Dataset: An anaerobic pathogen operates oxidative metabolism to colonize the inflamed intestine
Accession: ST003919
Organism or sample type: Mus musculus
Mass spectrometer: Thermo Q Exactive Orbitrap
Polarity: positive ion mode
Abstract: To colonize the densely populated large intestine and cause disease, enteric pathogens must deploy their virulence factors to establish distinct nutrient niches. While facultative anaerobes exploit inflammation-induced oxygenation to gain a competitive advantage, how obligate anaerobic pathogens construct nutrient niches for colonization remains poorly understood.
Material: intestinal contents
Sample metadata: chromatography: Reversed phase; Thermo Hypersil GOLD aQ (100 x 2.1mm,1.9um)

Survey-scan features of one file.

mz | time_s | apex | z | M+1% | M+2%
521.806 | 598 | 1.2e6 | 2 | 54 | -
118.086 | 599 | 2.1e6 | - | - | -
271.060 | 601 | 3.6e6 | 1 | 16 | 1
587.829 | 601 | 2.3e6 | 2 | 60 | -
401.182 | 603 | 1.5e6 | 1 | 22 | 3
83.061 | 603 | 1.1e6 | - | - | -
118.086 | 605 | 2.1e6 | - | - | -
493.273 | 605 | 1.2e6 | 1 | 26 | 5
586.313 | 605 | 3.8e6 | 3 | 94 | -
878.965 | 605 | 1.3e6 | 2 | 79 | -
451.210 | 607 | 1.1e6 | 2 | 39 | -
901.412 | 607 | 1.8e6 | 1 | 50 | 12
504.208 | 607 | 1.1e6 | 1 | 25 | 4
895.949 | 607 | 9.1e5 | 2 | 91 | -
118.086 | 607 | 2.0e6 | - | - | -
495.293 | 608 | 1.4e6 | 2 | 53 | -
689.372 | 609 | 1.2e6 | 3 | 115 | -
656.182 | 609 | 8.5e5 | 1 | 36 | 6
489.139 | 610 | 4.4e6 | 1 | 26 | 5
118.086 | 610 | 2.2e6 | - | - | -
83.061 | 610 | 1.2e6 | - | - | -
549.321 | 612 | 1.3e6 | 1 | 32 | 6
437.171 | 614 | 1.0e6 | 1 | 27 | 4
234.149 | 615 | 4.4e6 | 1 | 15 | 1
118.086 | 615 | 2.1e6 | - | - | -
396.171 | 615 | 1.7e6 | - | - | -
519.114 | 616 | 8.0e6 | 1 | 26 | 5
609.251 | 618 | 1.8e6 | 1 | 26 | 8
83.061 | 619 | 1.0e6 | - | - | -
656.182 | 619 | 1.1e6 | 1 | 32 | 7
118.086 | 622 | 2.1e6 | - | - | -
717.393 | 623 | 9.7e5 | 1 | 40 | 9
763.398 | 623 | 1.9e6 | 2 | 55 | -
763.148 | 623 | 1.3e6 | 2 | 124 | -
626.387 | 623 | 8.9e5 | 1 | 34 | 6
610.920 | 624 | 1.0e6 | - | - | -
611.121 | 624 | 9.0e5 | - | - | -
83.061 | 624 | 1.1e6 | - | - | -
517.772 | 625 | 1.1e6 | - | - | -
517.521 | 625 | 1.1e6 | 2 | 60 | -
507.113 | 626 | 9.1e5 | 1 | 26 | 5
460.590 | 626 | 8.7e5 | 3 | 71 | -
83.061 | 626 | 1.1e6 | - | - | -
643.576 | 627 | 2.6e6 | 2 | 91 | -
857.766 | 628 | 3.9e6 | 3 | 153 | -
643.827 | 628 | 3.0e6 | 2 | 39 | -
493.263 | 629 | 1.4e6 | 1 | 23 | 4
754.402 | 629 | 1.8e6 | 3 | 114 | -
566.304 | 629 | 8.6e5 | - | - | -
471.281 | 630 | 6.8e6 | 1 | 23 | 3
642.277 | 631 | 4.2e6 | 1 | 33 | 7
368.043 | 631 | 3.5e6 | 1 | 17 | 5
83.061 | 631 | 1.4e6 | - | - | -
372.999 | 631 | 1.1e6 | 1 | 16 | -
85.085 | 631 | 8.8e5 | - | - | -
385.070 | 631 | 1.1e6 | 1 | 22 | 6
642.869 | 632 | 2.5e6 | 2 | 69 | -
626.171 | 632 | 1.5e6 | 1 | 31 | 8
83.061 | 632 | 1.3e6 | - | - | -
171.149 | 632 | 8.9e5 | - | - | -
118.086 | 633 | 2.3e6 | - | - | -
118.086 | 634 | 2.3e6 | - | - | -
736.374 | 634 | 9.3e5 | 2 | 63 | -
572.234 | 634 | 1.2e6 | 1 | 31 | 6
788.430 | 635 | 9.4e5 | 1 | 42 | 9
118.086 | 635 | 2.3e6 | - | - | -
480.249 | 637 | 1.5e6 | 1 | 25 | 5
260.149 | 639 | 1.1e6 | 1 | 15 | -
596.161 | 640 | 1.0e6 | - | - | -
118.086 | 640 | 2.1e6 | - | - | -
987.483 | 641 | 1.0e6 | 2 | 101 | -
658.658 | 641 | 1.0e6 | 3 | 89 | -
475.124 | 642 | 1.7e6 | 1 | 25 | 4
118.086 | 644 | 2.1e6 | - | - | -
118.086 | 646 | 2.2e6 | - | - | -
724.373 | 646 | 3.9e6 | 2 | 50 | -
724.123 | 646 | 2.7e6 | 2 | 118 | -
965.161 | 646 | 2.2e6 | 3 | 160 | -
325.151 | 648 | 1.8e6 | 1 | 16 | -
664.828 | 648 | 1.4e6 | 2 | 64 | -
205.071 | 648 | 9.5e5 | 1 | 11 | -
83.061 | 649 | 1.3e6 | - | - | -
118.086 | 652 | 2.0e6 | - | - | -
651.360 | 652 | 1.5e6 | 1 | 34 | -
695.378 | 652 | 3.0e6 | 1 | 37 | 7
381.181 | 654 | 1.3e6 | 1 | 25 | 3
118.086 | 654 | 2.1e6 | - | - | -
511.290 | 654 | 9.1e5 | 2 | 51 | -
118.086 | 657 | 2.3e6 | - | - | -
118.086 | 658 | 2.0e6 | - | - | -
546.043 | 660 | 1.3e6 | 1 | 4 | -
545.792 | 660 | 1.1e6 | 2 | 80 | -
613.282 | 660 | 9.5e5 | 1 | 32 | 6
623.827 | 661 | 1.5e6 | 2 | 63 | -
83.061 | 662 | 1.1e6 | - | - | -
118.086 | 663 | 2.4e6 | - | - | -
277.047 | 664 | 4.6e6 | - | - | -
300.123 | 664 | 1.0e6 | - | - | -
83.061 | 664 | 1.5e6 | - | - | -
664.828 | 664 | 9.8e5 | 2 | 63 | -
531.105 | 665 | 6.6e6 | 1 | 31 | 8
277.047 | 665 | 5.0e6 | 1 | 18 | -
118.086 | 665 | 2.6e6 | - | - | -
218.212 | 665 | 9.9e5 | - | - | -
85.085 | 665 | 8.6e5 | - | - | -
472.302 | 666 | 8.7e5 | 2 | 50 | -
83.061 | 667 | 1.3e6 | - | - | -
441.202 | 668 | 5.2e6 | 1 | 27 | 4
616.222 | 669 | 1.5e6 | - | - | -
531.310 | 669 | 2.3e6 | - | - | -
594.240 | 669 | 1.4e6 | - | - | -
628.293 | 669 | 9.5e5 | 2 | 66 | -
711.704 | 671 | 5.3e6 | 3 | 120 | -
433.173 | 671 | 1.1e6 | 1 | 22 | 3
473.232 | 671 | 9.5e5 | 1 | 22 | 4
489.307 | 672 | 8.9e5 | 1 | 28 | -
198.149 | 673 | 8.6e5 | 1 | 12 | -
216.160 | 674 | 9.6e5 | 1 | 12 | -
260.149 | 674 | 1.0e6 | 1 | 14 | -
118.086 | 674 | 2.3e6 | - | - | -
83.061 | 676 | 9.9e5 | - | - | -
613.282 | 677 | 1.1e6 | 1 | 30 | 10
83.061 | 677 | 1.2e6 | - | - | -
425.580 | 678 | 1.6e6 | 3 | 84 | -
612.372 | 679 | 1.1e6 | 2 | 75 | -
83.061 | 682 | 1.3e6 | - | - | -
442.164 | 682 | 6.9e6 | 1 | 20 | 4
464.146 | 682 | 3.2e6 | 1 | 22 | 4
643.293 | 682 | 9.6e5 | 1 | 32 | 9
664.828 | 682 | 6.3e6 | 2 | 67 | -
990.954 | 682 | 4.6e6 | 2 | 109 | -
581.822 | 682 | 1.3e6 | 2 | 60 | -
656.314 | 682 | 1.2e6 | 2 | 75 | -
205.071 | 682 | 1.2e6 | 1 | 8 | -
337.113 | 682 | 9.6e5 | 1 | 14 | -
660.972 | 683 | 2.2e6 | 3 | 95 | -
975.516 | 683 | 1.7e6 | 1 | 45 | 17
83.061 | 685 | 1.3e6 | - | - | -
815.067 | 686 | 8.9e5 | 3 | 121 | -
463.184 | 686 | 4.1e6 | 1 | 24 | -
486.260 | 686 | 1.1e6 | 1 | 26 | 6
881.396 | 686 | 9.6e5 | 1 | 50 | 16
740.430 | 686 | 9.1e5 | 2 | 81 | -
903.378 | 686 | 2.4e6 | 1 | 52 | 16
83.061 | 686 | 1.4e6 | - | - | -
118.086 | 686 | 2.4e6 | - | - | -
118.086 | 689 | 2.4e6 | - | - | -
307.057 | 689 | 1.5e6 | 1 | 19 | -
83.061 | 690 | 1.4e6 | - | - | -
656.830 | 690 | 1.3e6 | 2 | 70 | -
118.086 | 691 | 2.3e6 | - | - | -
118.086 | 692 | 2.2e6 | - | - | -
475.124 | 692 | 6.3e6 | 1 | 26 | 4
118.086 | 695 | 2.2e6 | - | - | -
480.278 | 697 | 1.3e6 | 1 | 27 | -
944.959 | 697 | 1.2e6 | 2 | 95 | -
919.420 | 697 | 9.6e5 | 2 | 116 | -
498.288 | 697 | 4.6e6 | 1 | 29 | 6
618.238 | 697 | 2.2e6 | - | - | -
927.933 | 697 | 1.1e6 | 2 | 109 | -
596.256 | 698 | 2.2e6 | - | - | -
533.326 | 698 | 2.7e6 | 1 | 30 | -
118.086 | 698 | 1.7e6 | - | - | -
83.061 | 699 | 1.4e6 | - | - | -
85.085 | 700 | 9.0e5 | - | - | -
118.086 | 701 | 2.1e6 | - | - | -
627.738 | 701 | 2.0e6 | - | - | -
627.938 | 701 | 1.3e6 | - | - | -
522.949 | 701 | 1.0e6 | 3 | 145 | -
627.537 | 701 | 2.4e6 | - | - | -
784.169 | 701 | 2.0e6 | 2 | 51 | -
627.337 | 701 | 1.6e6 | 1 | 17 | -
523.116 | 701 | 1.5e6 | 3 | 64 | -
118.086 | 702 | 2.2e6 | - | - | -
783.919 | 702 | 1.2e6 | 2 | 138 | -
118.086 | 704 | 2.3e6 | - | - | -
309.087 | 705 | 1.1e6 | 1 | 19 | -
599.520 | 705 | 1.1e6 | - | - | -
599.319 | 706 | 1.4e6 | - | - | -
362.217 | 708 | 1.5e6 | 1 | 19 | 2
945.505 | 710 | 2.4e6 | 1 | 56 | 16
118.086 | 710 | 2.3e6 | - | - | -
118.086 | 711 | 2.3e6 | - | - | -
118.086 | 713 | 2.4e6 | - | - | -
83.061 | 713 | 1.3e6 | 1 | 2 | -
533.326 | 713 | 7.5e6 | 1 | 28 | 4
516.299 | 714 | 5.2e6 | 1 | 30 | 4
480.278 | 714 | 1.7e6 | 1 | 28 | 5
526.192 | 714 | 1.9e6 | 1 | 24 | 5
573.901 | 715 | 2.8e6 | - | - | -
716.623 | 715 | 2.0e6 | 2 | 117 | -
574.101 | 715 | 1.6e6 | - | - | -
83.061 | 715 | 1.4e6 | - | - | -
573.700 | 715 | 3.4e6 | 1 | 3 | -
716.873 | 715 | 3.1e6 | 2 | 47 | -
573.500 | 715 | 2.4e6 | 1 | 10 | -
955.161 | 715 | 8.8e5 | 3 | 152 | -
583.801 | 717 | 1.3e6 | 2 | 57 | -
827.250 | 718 | 1.4e6 | 1 | 17 | -
827.450 | 718 | 1.6e6 | 1 | 6 | -
827.651 | 718 | 1.2e6 | - | - | -
512.268 | 719 | 2.9e6 | 1 | 29 | 5
118.086 | 719 | 2.3e6 | - | - | -
621.736 | 719 | 1.3e6 | 1 | 20 | -
621.936 | 720 | 2.2e6 | 1 | 6 | -
622.137 | 720 | 1.8e6 | - | - | -
777.168 | 720 | 1.3e6 | 2 | 49 | -
622.337 | 720 | 1.2e6 | - | - | -
776.917 | 720 | 8.5e5 | 2 | 116 | -
247.081 | 720 | 3.8e6 | 1 | 12 | 2
685.833 | 720 | 2.9e6 | 2 | 69 | -
636.062 | 722 | 3.2e6 | 2 | 47 | -
635.811 | 722 | 2.2e6 | 2 | 104 | -
847.412 | 722 | 1.7e6 | 3 | 140 | -
83.061 | 723 | 1.5e6 | - | - | -
831.421 | 723 | 8.6e5 | 3 | 140 | -
467.286 | 724 | 1.3e6 | 1 | 23 | -
484.239 | 725 | 1.3e6 | 1 | 22 | -
650.705 | 725 | 8.9e6 | 3 | 111 | -
975.554 | 726 | 1.7e6 | 2 | 102 | -
596.518 | 726 | 4.6e6 | - | - | -
745.395 | 726 | 4.1e6 | 1 | 4 | -
744.893 | 726 | 2.7e6 | 1 | 43 | -
745.645 | 726 | 2.2e6 | - | - | -
596.317 | 726 | 6.1e6 | - | - | -
745.144 | 726 | 5.2e6 | 1 | 6 | -
596.117 | 726 | 4.1e6 | 1 | 15 | -
596.718 | 726 | 2.5e6 | - | - | -
596.919 | 726 | 1.5e6 | - | - | -
83.061 | 726 | 1.5e6 | 1 | 6 | -
873.967 | 726 | 1.2e6 | 2 | 65 | -
874.218 | 726 | 1.1e6 | - | - | -
462.267 | 727 | 1.8e6 | - | - | -
538.281 | 727 | 3.3e6 | - | - | -
1048.617 | 727 | 1.5e6 | 1 | 65 | -
382.243 | 727 | 1.0e6 | 1 | 23 | -
773.945 | 727 | 1.0e6 | 2 | 76 | -
1040.605 | 727 | 9.2e5 | 2 | 81 | -
782.458 | 727 | 8.7e5 | 2 | 82 | -
133.329 | 727 | 8.6e5 | - | - | -
575.336 | 727 | 8.6e5 | 1 | 41 | -
587.286 | 728 | 2.2e6 | 1 | 34 | 8
539.284 | 728 | 9.7e5 | - | - | -
118.086 | 729 | 2.4e6 | - | - | -
118.086 | 730 | 2.6e6 | - | - | -
589.302 | 730 | 1.6e6 | 1 | 40 | -
528.317 | 731 | 1.2e6 | 1 | 26 | 5
589.302 | 735 | 1.6e6 | 1 | 36 | 7
635.382 | 737 | 1.2e6 | 2 | 64 | -
685.833 | 737 | 3.1e6 | 2 | 73 | -
379.123 | 737 | 2.8e6 | 1 | 17 | 2
975.516 | 737 | 1.5e6 | 1 | 53 | 17
247.081 | 737 | 1.5e6 | 1 | 12 | -
677.320 | 737 | 1.4e6 | 2 | 65 | -
531.310 | 738 | 1.5e6 | 1 | 29 | 4
559.816 | 739 | 3.3e6 | 2 | 69 | -
118.086 | 739 | 2.2e6 | - | - | -
492.234 | 741 | 9.1e5 | 1 | 25 | 4
532.294 | 741 | 3.7e6 | 1 | 29 | 5
549.321 | 741 | 1.9e6 | 1 | 31 | 5
531.310 | 744 | 7.3e6 | 1 | 29 | 4
685.833 | 744 | 2.2e6 | 2 | 68 | -
83.061 | 745 | 1.4e6 | - | - | -
174.091 | 746 | 1.0e6 | 1 | 13 | -
804.714 | 746 | 3.4e6 | 3 | 122 | -
118.086 | 746 | 2.2e6 | - | - | -
174.091 | 746 | 1.1e6 | 1 | 12 | -
247.081 | 748 | 9.1e5 | 1 | 13 | -
532.313 | 749 | 1.8e6 | 1 | 14 | -
514.283 | 749 | 1.8e6 | 1 | 30 | 5
859.412 | 749 | 8.5e5 | 2 | 89 | -
118.086 | 750 | 2.2e6 | - | - | -
706.838 | 750 | 2.2e6 | 2 | 69 | -
498.288 | 752 | 1.9e6 | 1 | 27 | 5
516.299 | 752 | 2.5e6 | 1 | 27 | 5
83.061 | 752 | 1.3e6 | - | - | -
489.307 | 753 | 3.1e6 | 1 | 28 | -
966.088 | 754 | 1.1e6 | 2 | 108 | -
118.086 | 755 | 2.3e6 | - | - | -
392.218 | 758 | 1.0e6 | 1 | 23 | 5
547.305 | 759 | 1.8e6 | - | - | -
512.268 | 759 | 9.6e5 | 1 | 30 | 4
118.086 | 759 | 2.3e6 | - | - | -
531.310 | 759 | 3.1e6 | 1 | 29 | 4
496.273 | 759 | 1.3e6 | 1 | 30 | 6
514.283 | 760 | 1.3e6 | 1 | 27 | 5
742.068 | 760 | 2.7e6 | 3 | 117 | -
344.280 | 762 | 3.1e6 | 1 | 20 | 2
74.096 | 762 | 1.0e6 | - | - | -
118.086 | 763 | 2.3e6 | - | - | -
230.175 | 763 | 1.1e6 | 1 | 12 | -
498.325 | 766 | 9.8e5 | 1 | 28 | 5
426.194 | 767 | 8.9e5 | 1 | 22 | 6
118.086 | 768 | 2.4e6 | - | - | -
293.042 | 770 | 8.8e5 | 1 | 12 | -
74.096 | 770 | 9.7e5 | - | - | -
671.609 | 770 | 8.8e5 | 2 | 42 | -
118.086 | 770 | 2.5e6 | - | - | -
706.838 | 771 | 1.1e6 | 2 | 65 | -
74.096 | 771 | 1.2e6 | - | - | -
862.706 | 771 | 8.6e5 | 1 | 16 | -
597.287 | 772 | 9.2e6 | 1 | 30 | 6
344.279 | 772 | 2.6e6 | 1 | 18 | 2
83.061 | 772 | 1.8e6 | - | - | -
452.312 | 772 | 8.7e6 | 1 | 26 | 4
74.096 | 772 | 1.0e6 | - | - | -
630.298 | 773 | 9.3e5 | 1 | 30 | 7
289.092 | 775 | 1.5e6 | 1 | 11 | -
118.086 | 776 | 2.3e6 | - | - | -
74.096 | 776 | 9.4e5 | - | - | -
600.855 | 777 | 3.2e6 | 2 | 62 | -
593.368 | 777 | 1.3e6 | 1 | 35 | 8
597.287 | 777 | 2.0e6 | - | - | -
517.331 | 777 | 2.0e6 | 1 | 27 | 5
301.071 | 777 | 8.7e5 | 1 | 16 | -
452.312 | 777 | 8.7e5 | 1 | 28 | -
216.196 | 778 | 2.0e6 | 1 | 13 | -
118.086 | 778 | 2.4e6 | - | - | -
118.086 | 779 | 2.4e6 | - | - | -
959.521 | 780 | 2.9e6 | 1 | 56 | 19
331.081 | 780 | 6.3e6 | 1 | 18 | 1
546.310 | 782 | 3.0e6 | 1 | 29 | 5
563.336 | 782 | 2.8e6 | 1 | 29 | 4
452.312 | 784 | 9.4e5 | 1 | 25 | 3
531.310 | 784 | 7.3e6 | 1 | 29 | 4
211.133 | 784 | 1.3e6 | - | - | -
514.283 | 784 | 1.1e6 | 1 | 27 | 5
301.071 | 785 | 1.0e6 | 1 | 16 | -
494.257 | 785 | 1.2e6 | 1 | 28 | 5
211.133 | 787 | 6.8e6 | - | - | -
211.133 | 788 | 8.2e6 | 1 | 14 | 1
83.061 | 789 | 1.9e6 | - | - | -
538.281 | 789 | 1.9e6 | 1 | 31 | 4
1031.590 | 789 | 9.1e5 | 1 | 62 | 22
1048.617 | 789 | 8.9e5 | 1 | 54 | -
118.086 | 789 | 2.5e6 | - | - | -
516.299 | 790 | 7.8e6 | 1 | 29 | 4
498.288 | 790 | 6.5e6 | 1 | 27 | 4
480.278 | 790 | 4.4e6 | 1 | 30 | 4
486.233 | 790 | 3.6e6 | 1 | 26 | 5
83.061 | 790 | 1.6e6 | - | - | -
706.838 | 790 | 9.4e5 | 2 | 80 | -
517.331 | 791 | 6.1e6 | 1 | 27 | 4
500.304 | 791 | 2.1e6 | 1 | 30 | 5
482.293 | 791 | 2.0e6 | 1 | 26 | 5
464.283 | 791 | 2.6e6 | 1 | 33 | 6
74.096 | 791 | 1.5e6 | - | - | -
118.086 | 794 | 2.5e6 | - | - | -
83.061 | 794 | 2.1e6 | - | - | -
191.164 | 794 | 9.1e5 | 1 | 15 | -
462.267 | 795 | 3.0e6 | 1 | 28 | 6
480.278 | 795 | 5.2e6 | 1 | 36 | 5
1048.616 | 795 | 3.5e6 | 1 | 56 | -
133.329 | 795 | 9.8e5 | - | - | -
90.526 | 795 | 9.0e5 | - | - | -
538.281 | 795 | 3.1e6 | 1 | 26 | -
561.356 | 795 | 1.0e6 | 1 | 33 | 10
496.273 | 796 | 1.4e6 | 1 | 32 | -
513.299 | 797 | 3.2e6 | 1 | 25 | 4
118.086 | 797 | 2.7e6 | - | - | -
460.290 | 797 | 8.6e5 | 1 | 32 | -
118.086 | 798 | 2.5e6 | - | - | -
974.495 | 799 | 1.3e6 | 1 | 52 | 19
400.269 | 799 | 3.2e6 | 1 | 22 | 3
84.081 | 800 | 9.2e6 | - | - | -
118.086 | 800 | 2.5e6 | - | - | -
504.262 | 802 | 3.7e6 | 1 | 26 | 4
118.086 | 802 | 2.5e6 | - | - | -
438.285 | 803 | 9.1e5 | 1 | 27 | 3
326.232 | 804 | 1.2e6 | 1 | 20 | -
347.243 | 805 | 2.5e6 | 1 | 18 | 2
364.269 | 805 | 1.9e6 | 1 | 21 | 2
369.225 | 805 | 1.5e6 | 1 | 19 | -
392.300 | 805 | 1.1e6 | 1 | 21 | 2
84.081 | 808 | 9.1e6 | - | - | -
84.081 | 809 | 8.8e6 | - | - | -
118.086 | 810 | 2.7e6 | - | - | -
84.081 | 811 | 9.1e6 | - | - | -
74.096 | 811 | 1.1e6 | - | - | -
515.315 | 813 | 2.4e6 | 1 | 27 | 5
205.144 | 813 | 1.0e6 | 1 | 12 | -
505.204 | 814 | 2.5e6 | 1 | 27 | 5
74.096 | 814 | 1.2e6 | - | - | -
118.086 | 815 | 2.7e6 | - | - | -
355.245 | 815 | 6.0e6 | 1 | 18 | 2
378.321 | 815 | 6.1e6 | 1 | 22 | 2
957.505 | 815 | 3.9e6 | 1 | 54 | 19
297.242 | 815 | 3.7e6 | 1 | 19 | 2
528.317 | 815 | 3.5e6 | 1 | 33 | 6
315.253 | 815 | 3.1e6 | 1 | 23 | 6
350.290 | 815 | 2.8e6 | 1 | 23 | 2
279.232 | 815 | 2.0e6 | 1 | 21 | -
83.061 | 816 | 2.0e6 | - | - | -
373.274 | 816 | 6.9e6 | 1 | 29 | 3
355.263 | 816 | 2.1e6 | 1 | 26 | 4
994.522 | 816 | 1.3e6 | 1 | 57 | 18
426.321 | 816 | 1.3e6 | 1 | 23 | -
413.266 | 816 | 1.1e6 | 1 | 25 | 4
118.086 | 817 | 2.5e6 | - | - | -
74.096 | 817 | 1.1e6 | - | - | -
